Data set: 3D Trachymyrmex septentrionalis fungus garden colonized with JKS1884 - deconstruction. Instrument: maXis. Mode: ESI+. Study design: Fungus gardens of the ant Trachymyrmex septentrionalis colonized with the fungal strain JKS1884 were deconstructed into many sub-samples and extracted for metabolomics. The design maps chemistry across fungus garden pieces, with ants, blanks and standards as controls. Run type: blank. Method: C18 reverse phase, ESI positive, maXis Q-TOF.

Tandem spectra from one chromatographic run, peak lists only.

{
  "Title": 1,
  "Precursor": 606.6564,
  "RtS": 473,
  "peak_list": [[606.6534, 100], [323.3283, 10], [381.3093, 7], [267.2732, 6], [297.3297, 6], [284.3263, 5], [95.0870, 5], [189.1148, 5], [336.9252, 5], [153.1264, 4], [187.0359, 4], [352.3976, 4], [266.2615, 4]]
}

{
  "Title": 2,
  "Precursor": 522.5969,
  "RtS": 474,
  "peak_list": [[522.5931, 100], [270.3116, 13], [162.0226, 8], [242.2746, 7], [520.5742, 7], [381.2878, 7], [258.1666, 6], [318.1245, 6], [436.2116, 5], [268.2997, 5], [133.9862, 5], [174.1216, 5], [140.9810, 5], [436.1027, 5]]
}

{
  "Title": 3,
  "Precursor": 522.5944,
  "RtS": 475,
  "peak_list": [[522.5944, 100], [270.3186, 14], [268.2953, 10], [520.5839, 7], [296.3281, 5], [439.8307, 5], [420.2394, 5], [259.1376, 5], [328.3720, 5], [269.3031, 4], [381.3169, 4], [272.3012, 4]]
}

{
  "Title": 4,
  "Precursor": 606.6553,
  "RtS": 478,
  "peak_list": [[606.6519, 100], [296.3369, 17], [323.3287, 13], [352.4035, 11], [297.3259, 9], [223.1550, 8], [211.0922, 7], [324.3345, 6], [299.1919, 6], [254.1963, 6], [109.1014, 6], [326.3651, 6], [341.3265, 6], [605.1383, 5]]
}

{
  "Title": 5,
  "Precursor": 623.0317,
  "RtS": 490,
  "peak_list": [[540.0059, 100], [623.0325, 91], [477.9884, 32], [558.0162, 30], [455.9879, 20], [475.9937, 17], [393.9692, 17], [620.7064, 17], [331.9550, 11], [541.0070, 11], [415.9718, 11], [413.9767, 10], [351.9600, 9], [289.9404, 7]]
}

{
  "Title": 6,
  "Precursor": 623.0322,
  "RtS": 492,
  "peak_list": [[540.0051, 100], [623.0324, 87], [477.9876, 39], [558.0139, 31], [393.9702, 23], [475.9926, 19], [455.9870, 18], [620.7029, 17], [415.9734, 15], [413.9740, 12], [541.0080, 12], [331.9517, 10], [351.9612, 8], [289.9454, 7]]
}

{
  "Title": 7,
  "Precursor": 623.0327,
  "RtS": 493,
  "peak_list": [[540.0056, 100], [623.0333, 98], [477.9883, 36], [558.0155, 33], [475.9941, 26], [393.9713, 20], [455.9861, 19], [620.7081, 19], [413.9741, 17], [415.9714, 14], [541.0104, 12], [331.9501, 10], [351.9576, 7], [457.9823, 7]]
}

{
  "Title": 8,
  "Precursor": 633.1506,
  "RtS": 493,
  "peak_list": [[633.1509, 100], [357.0671, 9], [299.0610, 6], [301.0575, 4], [285.0085, 4], [356.0684, 4], [355.0713, 4], [287.0074, 4], [225.0585, 3], [227.0433, 3], [223.0633, 3], [224.0661, 3], [358.0690, 2], [361.0287, 2]]
}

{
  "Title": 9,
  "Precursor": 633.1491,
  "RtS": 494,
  "peak_list": [[633.1501, 100], [357.0680, 13], [223.0636, 10], [301.0598, 7], [299.0625, 7], [356.0691, 7], [355.0692, 6], [287.0067, 5], [224.0666, 5], [300.0625, 5], [285.0081, 5], [225.0612, 5], [358.0730, 5], [167.0563, 4]]
}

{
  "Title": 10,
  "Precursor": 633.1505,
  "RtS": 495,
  "peak_list": [[633.1518, 100], [299.0537, 8], [225.0434, 8], [223.0646, 7], [301.0560, 7], [326.3725, 7], [358.0709, 7], [285.0049, 7], [263.2195, 6], [357.0622, 6], [227.0431, 6], [305.0255, 5], [565.2474, 5], [97.1043, 5]]
}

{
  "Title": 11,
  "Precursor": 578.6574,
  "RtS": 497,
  "peak_list": [[578.6548, 100], [576.6396, 16], [295.2986, 16], [268.2950, 12], [256.3123, 12], [296.3200, 10], [95.0883, 8], [326.3785, 8], [539.2917, 8], [270.3193, 7], [239.2321, 6], [112.1175, 6], [292.8929, 6], [298.3441, 6]]
}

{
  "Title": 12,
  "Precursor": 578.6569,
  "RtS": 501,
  "peak_list": [[578.6553, 100], [270.3199, 19], [576.6358, 11], [326.3810, 9], [300.3201, 8], [267.2540, 7], [268.2939, 6], [324.3624, 6], [270.2828, 5], [295.2909, 4], [352.3926, 4], [287.9536, 4], [408.8568, 4], [287.0937, 4]]
}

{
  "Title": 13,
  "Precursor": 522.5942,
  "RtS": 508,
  "peak_list": [[522.5959, 100], [225.0446, 14], [299.0583, 12], [301.0539, 11], [268.3020, 6], [300.0659, 6], [281.0530, 6], [167.0586, 6], [300.3238, 5], [415.0470, 5], [223.0666, 5], [226.0449, 4], [227.0391, 4], [359.0211, 4]]
}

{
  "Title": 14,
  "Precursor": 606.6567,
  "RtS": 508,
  "peak_list": [[606.6548, 100], [352.3928, 20], [323.3260, 14], [604.6360, 10], [604.6766, 10], [267.2696, 9], [590.6627, 9], [356.3821, 5], [278.2886, 5], [296.3515, 5], [437.1634, 4], [515.3007, 4], [385.7787, 4], [297.3219, 4]]
}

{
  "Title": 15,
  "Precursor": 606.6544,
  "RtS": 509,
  "peak_list": [[606.6625, 100], [323.3250, 21], [604.6708, 16], [270.3146, 14], [267.2640, 11], [268.2703, 10], [285.3387, 9], [352.3994, 8], [284.3211, 7], [296.3329, 7], [438.2105, 7], [297.3423, 7], [283.3168, 6], [296.3040, 6]]
}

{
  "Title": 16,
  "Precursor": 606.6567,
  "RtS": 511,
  "peak_list": [[606.6619, 100], [296.3273, 25], [267.2654, 19], [604.6678, 18], [352.3934, 17], [323.3303, 17], [324.3440, 10], [340.3886, 10], [590.6151, 8], [268.2677, 8], [191.1824, 7], [381.2995, 6], [377.0506, 5], [285.3358, 5]]
}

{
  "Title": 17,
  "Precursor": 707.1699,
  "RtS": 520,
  "peak_list": [[707.1685, 100], [361.0273, 13], [357.0665, 12], [299.0648, 10], [355.0709, 8], [223.0625, 7], [225.0641, 6], [224.0651, 5], [287.0077, 5], [227.0447, 5], [285.0196, 5], [360.0248, 5], [301.0590, 4], [356.0668, 4]]
}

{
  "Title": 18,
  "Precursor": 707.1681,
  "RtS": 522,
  "peak_list": [[707.1647, 100], [299.0602, 11], [353.2476, 9], [357.0675, 9], [358.0556, 8], [360.0256, 7], [433.0555, 6], [341.0329, 6], [149.0488, 6], [287.0063, 6], [431.0873, 6], [223.0677, 6], [165.0524, 5], [302.0598, 5]]
}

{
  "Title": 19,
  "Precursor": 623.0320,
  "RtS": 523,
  "peak_list": [[540.0058, 100], [623.0328, 95], [620.7057, 44], [477.9903, 34], [558.0167, 34], [393.9698, 23], [475.9917, 21], [415.9710, 17], [455.9856, 16], [413.9767, 14], [541.0049, 12], [331.9529, 10], [457.9832, 9], [351.9592, 9]]
}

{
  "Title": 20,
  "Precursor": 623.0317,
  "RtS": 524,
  "peak_list": [[623.0318, 100], [540.0060, 89], [477.9873, 40], [620.7067, 40], [558.0163, 28], [393.9690, 23], [475.9940, 17], [455.9879, 16], [413.9771, 15], [415.9710, 13], [331.9540, 11], [541.0083, 9], [351.9597, 8], [289.9440, 5]]
}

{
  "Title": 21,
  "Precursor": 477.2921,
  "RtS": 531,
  "peak_list": [[253.0423, 100], [309.1042, 47], [365.1698, 23], [254.0429, 10], [147.1167, 8], [271.0507, 7], [310.1042, 7], [327.1107, 6], [366.1666, 5], [177.0116, 4]]
}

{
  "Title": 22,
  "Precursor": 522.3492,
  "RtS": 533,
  "peak_list": [[328.3551, 100], [268.3015, 91], [270.3152, 39], [359.1262, 29], [267.1252, 26], [481.2873, 26], [282.3070, 24], [309.1051, 24], [158.9679, 23], [261.1404, 23], [442.8040, 22], [198.2141, 22], [365.1992, 22], [296.3181, 21]]
}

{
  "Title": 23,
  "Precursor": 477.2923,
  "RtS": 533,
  "peak_list": [[253.0423, 100], [309.1068, 50], [365.1679, 24], [254.0469, 19], [271.0559, 13], [147.1186, 10], [366.1666, 10], [310.1151, 9], [177.0106, 9], [255.0447, 7], [475.2829, 5], [251.2245, 5], [121.0155, 4], [307.1231, 4]]
}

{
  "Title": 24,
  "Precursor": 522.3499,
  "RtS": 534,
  "peak_list": [[328.3594, 100], [520.5738, 89], [146.9117, 49], [151.1531, 46], [329.3561, 45], [270.8582, 44], [479.4542, 44], [355.1042, 41], [487.3283, 41], [496.8315, 41], [137.0969, 39], [282.3221, 39], [184.9660, 38], [296.3257, 38]]
}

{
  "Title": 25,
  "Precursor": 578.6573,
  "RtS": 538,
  "peak_list": [[578.6556, 100], [576.6474, 28], [300.3167, 19], [326.3781, 14], [268.3067, 12], [324.3583, 9], [296.3260, 9], [267.2658, 8], [576.5886, 7], [270.3200, 6], [328.3566, 6], [297.3270, 6], [575.4082, 4], [284.3325, 4]]
}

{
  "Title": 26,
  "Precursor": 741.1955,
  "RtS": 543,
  "peak_list": [[299.0632, 100], [167.0554, 74], [359.0289, 59], [239.0934, 45], [300.0608, 41], [225.0428, 29], [344.9749, 23], [355.0689, 22], [301.0573, 21], [415.0387, 19], [360.0353, 15], [226.0456, 14], [341.0144, 14], [281.0536, 12]]
}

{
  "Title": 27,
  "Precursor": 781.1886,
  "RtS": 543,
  "peak_list": [[781.1846, 100], [355.0709, 22], [357.0659, 10], [223.0653, 9], [356.0675, 9], [301.0583, 9], [299.0583, 8], [359.0333, 8], [358.0742, 8], [167.0513, 6], [361.0235, 6], [300.0673, 5], [227.0410, 5], [346.9700, 4]]
}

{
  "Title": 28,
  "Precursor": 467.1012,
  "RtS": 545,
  "peak_list": [[467.1009, 100], [184.8883, 3], [465.2998, 2], [361.0382, 1], [279.1617, 1], [330.7942, 1], [132.9917, 1], [95.0848, 1], [254.2762, 1], [300.3260, 1], [338.3681, 1], [100.0938, 1], [364.0366, 1], [234.1548, 1]]
}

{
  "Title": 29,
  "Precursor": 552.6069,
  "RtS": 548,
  "peak_list": [[550.6284, 100], [296.3320, 64], [552.6050, 64], [356.3905, 44], [300.3229, 17], [357.3890, 11], [297.3333, 6], [338.3736, 5], [535.6014, 5], [240.2680, 5], [301.3289, 5], [550.5191, 5], [284.3285, 4], [534.5856, 4]]
}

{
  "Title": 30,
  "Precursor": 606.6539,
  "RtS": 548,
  "peak_list": [[606.6542, 100], [323.3302, 18], [604.6694, 16], [296.3283, 15], [352.3926, 14], [340.3938, 14], [267.2638, 12], [328.3520, 8], [590.6814, 7], [356.3873, 7], [354.3679, 6], [434.2956, 6], [284.3318, 6], [282.3217, 5]]
}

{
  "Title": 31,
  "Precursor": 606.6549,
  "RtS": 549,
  "peak_list": [[606.6572, 100], [323.3299, 12], [296.3387, 11], [267.2640, 11], [268.2726, 9], [352.3933, 8], [328.3503, 7], [284.3296, 6], [300.3395, 5], [297.3271, 5], [310.3091, 5], [326.3700, 5], [604.6787, 5], [604.6401, 4]]
}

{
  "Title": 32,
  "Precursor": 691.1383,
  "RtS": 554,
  "peak_list": [[691.1395, 100], [299.0600, 11], [223.0630, 8], [301.0584, 7], [355.0705, 6], [300.0642, 6], [225.0489, 5], [356.0670, 4], [224.0620, 4], [357.0637, 4], [226.0441, 4], [285.0103, 3], [287.0118, 2], [227.0386, 2]]
}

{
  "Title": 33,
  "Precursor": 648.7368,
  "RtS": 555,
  "peak_list": [[648.7347, 100], [646.7253, 13], [340.3984, 7], [592.6793, 6], [346.1631, 3], [300.2834, 3], [371.4064, 3], [269.0099, 3], [338.3282, 3], [537.2833, 3], [120.0825, 3], [505.2398, 3], [245.1207, 3], [135.1177, 3]]
}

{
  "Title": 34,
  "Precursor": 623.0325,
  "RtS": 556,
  "peak_list": [[540.0060, 100], [623.0327, 98], [620.7063, 86], [477.9894, 40], [558.0183, 32], [475.9944, 20], [393.9703, 19], [455.9863, 18], [413.9753, 15], [415.9752, 13], [351.9580, 10], [541.0105, 9], [331.9539, 8], [457.9777, 6]]
}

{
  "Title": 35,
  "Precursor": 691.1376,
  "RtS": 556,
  "peak_list": [[691.1387, 100], [689.5004, 20], [225.0614, 19], [299.0657, 13], [357.0738, 11], [575.4988, 8], [301.0631, 6], [285.0104, 6], [355.0699, 6], [358.0663, 6], [517.3948, 6], [153.1343, 6], [223.0594, 6], [352.3907, 6]]
}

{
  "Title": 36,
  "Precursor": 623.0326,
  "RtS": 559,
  "peak_list": [[620.7048, 100], [540.0051, 87], [623.0322, 81], [477.9893, 33], [558.0159, 28], [393.9706, 26], [455.9841, 20], [475.9927, 18], [415.9731, 16], [413.9739, 12], [541.0031, 10], [331.9508, 9], [300.2879, 8], [457.9851, 7]]
}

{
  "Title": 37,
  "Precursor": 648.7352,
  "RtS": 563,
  "peak_list": [[648.7333, 100], [646.7290, 11], [593.6783, 8], [592.6627, 7], [340.3911, 6], [328.3662, 5], [235.1383, 4], [324.3657, 4], [284.3401, 4], [362.8420, 4], [520.3206, 4], [311.1447, 4], [495.1178, 4], [282.3045, 3]]
}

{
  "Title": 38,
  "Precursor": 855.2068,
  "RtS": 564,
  "peak_list": [[855.2079, 100], [355.0688, 18], [356.0691, 15], [357.0667, 15], [299.0600, 11], [359.0261, 9], [223.0632, 6], [361.0237, 6], [300.0615, 5], [301.0584, 5], [358.0673, 5], [360.0275, 5], [285.0096, 4], [373.0919, 4]]
}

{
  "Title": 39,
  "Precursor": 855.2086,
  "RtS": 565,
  "peak_list": [[855.2072, 100], [355.0684, 16], [356.0695, 13], [357.0673, 12], [299.0613, 9], [359.0277, 8], [223.0633, 6], [300.0607, 6], [361.0284, 6], [360.0287, 5], [301.0596, 5], [358.0685, 5], [285.0094, 4], [372.1036, 4]]
}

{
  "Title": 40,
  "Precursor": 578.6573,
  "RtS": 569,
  "peak_list": [[578.6578, 100], [300.3261, 28], [576.6423, 9], [295.3015, 8], [301.3291, 6], [267.2711, 6], [326.3795, 5], [324.3610, 5], [312.3574, 5], [296.3231, 4], [269.1451, 4], [270.3206, 4], [562.6225, 4], [327.3870, 3]]
}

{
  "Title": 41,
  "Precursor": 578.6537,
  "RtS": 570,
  "peak_list": [[578.6504, 100], [300.3235, 18], [576.6430, 11], [270.3151, 8], [324.3694, 6], [326.3705, 5], [284.3304, 5], [296.2994, 4], [352.3891, 4], [301.3261, 3], [296.3293, 3], [298.3130, 3], [268.2757, 3], [267.2635, 3]]
}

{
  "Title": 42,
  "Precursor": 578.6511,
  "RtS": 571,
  "peak_list": [[578.6559, 100], [300.3243, 18], [576.6481, 13], [326.3716, 8], [239.2375, 6], [282.3170, 5], [301.3261, 4], [296.3214, 4], [267.2677, 4], [310.3086, 4], [298.3113, 3], [324.3659, 3], [352.4026, 3], [323.3275, 3]]
}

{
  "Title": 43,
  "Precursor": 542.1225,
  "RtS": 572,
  "peak_list": [[542.1215, 100], [539.6193, 11], [538.6177, 10], [301.0652, 4], [300.3268, 3], [301.3282, 2], [300.0631, 2], [346.9768, 2], [256.2681, 2], [361.0342, 1], [302.0679, 1], [418.0382, 1], [169.0517, 1], [212.2396, 1]]
}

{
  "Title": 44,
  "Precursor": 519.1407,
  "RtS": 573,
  "peak_list": [[299.0625, 100], [167.0552, 52], [300.0610, 24], [225.0432, 16], [344.9805, 12], [149.0427, 12], [281.0509, 11], [239.0901, 10], [359.0240, 9], [283.0352, 7], [345.9706, 7], [240.0957, 6], [168.0611, 5], [301.0564, 5]]
}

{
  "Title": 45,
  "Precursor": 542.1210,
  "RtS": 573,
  "peak_list": [[542.1207, 100], [539.6225, 7], [301.0582, 3], [538.6165, 3], [302.0639, 3], [300.3237, 3], [300.0614, 2], [299.0635, 2], [167.0524, 1], [169.0565, 1], [168.0529, 1], [301.3287, 1], [362.0286, 1], [303.0616, 1]]
}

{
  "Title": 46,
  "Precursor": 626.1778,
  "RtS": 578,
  "peak_list": [[623.0312, 100], [624.0300, 42], [300.2884, 38], [282.2762, 26], [301.2910, 24], [622.0330, 17], [622.7056, 16], [299.0583, 15], [541.0015, 14], [355.0701, 14], [624.6616, 13], [477.9850, 11], [393.9783, 11], [167.0548, 10]]
}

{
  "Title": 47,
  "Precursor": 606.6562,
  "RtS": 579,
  "peak_list": [[606.6558, 100], [267.2691, 20], [296.3358, 19], [352.3953, 14], [323.3321, 14], [298.3495, 9], [268.2635, 8], [270.3134, 8], [604.6692, 6], [267.2392, 6], [300.3210, 5], [328.3636, 5], [340.3846, 5], [324.3378, 5]]
}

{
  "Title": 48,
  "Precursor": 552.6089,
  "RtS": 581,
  "peak_list": [[550.6295, 100], [552.6168, 70], [296.3329, 63], [356.3852, 47], [338.3779, 20], [297.3341, 18], [300.3211, 13], [301.3311, 12], [282.2784, 7], [534.6025, 6], [243.2417, 5], [357.3902, 5], [282.3165, 5], [272.2982, 4]]
}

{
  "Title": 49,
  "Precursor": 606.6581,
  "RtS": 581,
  "peak_list": [[606.6611, 100], [323.3321, 23], [267.2702, 9], [352.3990, 9], [604.6694, 8], [296.3279, 7], [282.3152, 7], [354.3688, 6], [268.2758, 5], [310.3228, 5], [341.3954, 4], [356.3912, 4], [590.6492, 4], [284.3448, 3]]
}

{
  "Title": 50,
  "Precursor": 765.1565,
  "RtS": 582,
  "peak_list": [[765.1568, 100], [299.0618, 16], [356.0685, 15], [223.0610, 11], [355.0693, 9], [300.0589, 8], [301.0539, 8], [225.0417, 8], [224.0678, 6], [371.1005, 6], [357.0672, 6], [358.0650, 5], [302.0569, 5], [359.0237, 5]]
}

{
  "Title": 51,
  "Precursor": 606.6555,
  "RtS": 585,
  "peak_list": [[606.6563, 100], [296.3268, 23], [267.2718, 17], [352.3939, 15], [323.3288, 12], [604.6686, 11], [324.3529, 6], [327.3795, 6], [604.6343, 6], [270.3131, 5], [297.3327, 5], [356.3899, 5], [310.3485, 4], [328.3588, 4]]
}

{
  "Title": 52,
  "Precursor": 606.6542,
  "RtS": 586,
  "peak_list": [[606.6556, 100], [323.3276, 29], [267.2656, 28], [296.3311, 19], [284.3351, 12], [590.6502, 9], [340.3888, 8], [352.3932, 8], [282.3083, 7], [324.3288, 7], [329.3550, 7], [604.6453, 7], [354.3705, 6], [284.2962, 6]]
}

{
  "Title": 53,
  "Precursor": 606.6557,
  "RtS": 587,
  "peak_list": [[606.6580, 100], [323.3323, 25], [267.2703, 21], [296.3344, 15], [604.6766, 10], [352.3928, 9], [284.3025, 9], [324.3346, 8], [356.3914, 6], [328.3582, 6], [326.3750, 6], [353.4026, 6], [340.3822, 5], [123.1217, 5]]
}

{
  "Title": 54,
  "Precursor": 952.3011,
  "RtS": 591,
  "peak_list": [[541.1227, 100], [542.1205, 59], [433.0773, 52], [543.1209, 45], [467.0975, 35], [615.1349, 25], [355.0698, 22], [507.0930, 19], [434.0818, 19], [429.0877, 14], [371.1010, 14], [468.1010, 13], [469.1010, 13], [617.1365, 10]]
}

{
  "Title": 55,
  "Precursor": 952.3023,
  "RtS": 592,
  "peak_list": [[541.1181, 100], [542.1257, 42], [543.1178, 40], [467.1021, 32], [355.0668, 30], [433.0746, 25], [544.1214, 22], [615.1375, 22], [468.0945, 21], [507.0889, 17], [434.0756, 14], [359.0363, 14], [239.0938, 11], [545.1161, 11]]
}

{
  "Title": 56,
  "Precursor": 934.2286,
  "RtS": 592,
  "peak_list": [[931.2269, 100], [932.2254, 70], [930.2275, 51], [934.2271, 22], [930.1595, 4], [355.0314, 4], [875.7138, 3], [930.0671, 2], [359.0522, 2], [932.1227, 2], [225.0423, 2], [807.6262, 2], [252.1228, 2], [929.2488, 2]]
}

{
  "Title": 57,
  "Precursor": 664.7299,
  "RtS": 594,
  "peak_list": [[662.7195, 100], [664.7325, 51], [300.3274, 41], [622.0272, 19], [301.3297, 12], [495.2714, 11], [136.0623, 11], [384.4159, 10], [285.3463, 9], [324.3233, 9], [199.1126, 9], [662.6093, 8], [338.3695, 8], [193.1562, 7]]
}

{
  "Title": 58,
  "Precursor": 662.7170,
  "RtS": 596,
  "peak_list": [[662.7136, 100], [300.3273, 32], [383.1454, 13], [326.3683, 11], [340.3556, 8], [301.3268, 8], [196.2085, 7], [324.3672, 6], [644.6400, 6], [439.1955, 6], [282.3226, 6], [136.0591, 5], [510.5659, 5]]
}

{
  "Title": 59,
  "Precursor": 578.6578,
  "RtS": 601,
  "peak_list": [[578.6563, 100], [300.3241, 40], [576.6414, 20], [270.3137, 9], [352.3862, 7], [326.3828, 6], [562.6284, 5], [340.3567, 5], [324.3621, 4], [282.3107, 4], [295.3006, 4], [327.3859, 4], [296.3359, 4], [280.2665, 3]]
}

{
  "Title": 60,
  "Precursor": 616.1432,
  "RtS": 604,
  "peak_list": [[616.1451, 100], [357.0663, 80], [301.0594, 57], [239.0934, 49], [358.0685, 43], [287.0072, 40], [241.0912, 36], [167.0566, 34], [302.0604, 32], [240.0936, 31], [356.0713, 30], [300.0618, 29], [355.0707, 27], [168.0577, 25]]
}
